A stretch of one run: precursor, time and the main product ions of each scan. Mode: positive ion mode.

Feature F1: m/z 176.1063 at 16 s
strong (>30%): 70.0703 113.0751
medium (5-30%): 71.0729 84.0514 84.0829 98.0644 114.0594 116.0742 130.1008 159.0805
weak (<5%): 71.0562 86.0646 87.0481 96.0492 111.1042 117.0780 119.0236

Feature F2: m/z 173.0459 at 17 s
strong (>30%): 70.0702
medium (5-30%): 84.0458 98.0625 100.0820 113.0758 116.0755 126.0941 130.1025

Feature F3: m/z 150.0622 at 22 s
strong (>30%): 68.9873 84.0493 86.9971 105.0077 123.0179 128.0238
medium (5-30%): 61.0165 74.0282 82.0165 87.0311 96.9916 100.0282 106.0088 110.0135 118.0390 124.0187 133.0535 146.0336

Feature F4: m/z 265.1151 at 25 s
strong (>30%): 122.0752 144.0516
medium (5-30%): 81.0494 86.1012 98.9789 116.9906 119.0226 132.1062 137.0490 137.1113 143.0227 182.1201 190.9909 200.1316 218.9867 221.1683
weak (<5%): 123.0763 147.0164

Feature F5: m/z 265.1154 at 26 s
strong (>30%): 86.1010 122.0754 132.1059 137.0500 144.0516 200.1321
medium (5-30%): 81.0485 87.0362 98.9794 128.1122 131.0625 137.1109 173.0346 182.1213 218.9877 221.1696 228.1260 246.1368

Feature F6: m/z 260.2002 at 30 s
strong (>30%): 84.0848 86.1009
medium (5-30%): 70.0701 84.0488 112.0543 129.0066 129.1068 130.0542 130.0903 132.1049 147.0176 147.0802 195.1166 200.1299 213.1272 229.0454 234.9574 254.0583

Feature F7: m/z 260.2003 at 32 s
strong (>30%): 84.0853 86.1010
medium (5-30%): 84.0481 112.0548 129.0074 129.1064 130.0535 130.0909 132.1069 143.0229 147.0186 147.1181 170.0847 195.1153 200.1326 213.1264 229.0447 234.9586

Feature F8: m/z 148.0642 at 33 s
strong (>30%): 84.0487 84.0855
medium (5-30%): 85.0891 86.9975 100.1172 102.0591 105.0074 128.0236
weak (<5%): 61.0172 68.9881 74.0286 85.0330 96.9919 123.0143 133.0372 133.0596 146.0592

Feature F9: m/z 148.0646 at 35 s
strong (>30%): 84.0486 84.0857
medium (5-30%): 85.0343 85.0900 86.9988 91.0587 100.1157 102.0607 105.0085
weak (<5%): 61.0161 68.9871 85.0527 94.0686 98.9796 109.0565 128.0524 133.0374

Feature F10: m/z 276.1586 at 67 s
strong (>30%): 234.9543 252.9656
medium (5-30%): 86.1007 198.9337 213.9245 216.9447 235.9536
weak (<5%): 84.0841 130.0931 132.0854 157.1395 169.9370 203.9433 212.9219 236.9503 248.9423 253.9604 254.9673

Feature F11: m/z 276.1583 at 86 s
strong (>30%): 234.9555
medium (5-30%): 132.1081 198.9331 216.9432 235.9559 252.9654
weak (<5%): 84.0839 86.1019 91.0597 110.0735 120.0826 136.0783 143.1197 169.9386 213.9258 236.9495 248.9420 253.9649

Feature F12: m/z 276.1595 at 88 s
strong (>30%): 234.9548 252.9663
medium (5-30%): 198.9348 213.9259 216.9431 235.9550 236.9568
weak (<5%): 86.1021 91.0597 120.0877 132.1057 136.0803 143.1199 169.9371 174.9922 203.9391 204.9532 254.9634

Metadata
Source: Mus musculus
MS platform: impact
Method: LC-MS C18 positive ESI, maXis Impact
Treatment: Trypanosoma cruzi infection (CL+Luc)
Infection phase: post
Extract: 50% methanol
Material: feces
Health: Chagas disease (infected)
Time: day 17 post-infection
Latitude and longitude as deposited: 32.84 N, 117.26 W
MassIVE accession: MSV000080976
